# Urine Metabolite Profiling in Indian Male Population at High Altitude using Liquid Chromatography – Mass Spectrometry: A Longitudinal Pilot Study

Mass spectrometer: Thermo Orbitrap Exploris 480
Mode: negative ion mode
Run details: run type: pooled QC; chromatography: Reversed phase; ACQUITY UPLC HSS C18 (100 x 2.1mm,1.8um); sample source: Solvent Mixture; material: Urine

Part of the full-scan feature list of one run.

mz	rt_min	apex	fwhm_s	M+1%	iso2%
151.061	15.45	2.2e6	4	-	-
201.801	15.48	6.9e6	9	-	-
119.035	15.56	5.2e6	8	-	-
187.097	15.58	3.4e6	5	-	-
134.061	15.61	2.6e6	5	-	-
127.015	15.63	3.0e6	4	-	-
201.801	15.64	6.4e6	12	-	-
126.031	15.66	8.7e6	13	-	-
127.015	15.69	2.9e6	7	-	-
134.061	15.71	2.6e6	9	-	-
151.061	15.72	2.3e6	25	-	-
187.097	15.76	3.2e6	12	-	-
201.801	15.81	6.4e6	7	-	-
179.054	15.81	3.8e6	12	-	-
127.015	15.81	3.1e6	11	-	-
119.035	15.82	5.2e6	4	-	-
127.015	15.95	3.0e6	8	-	-
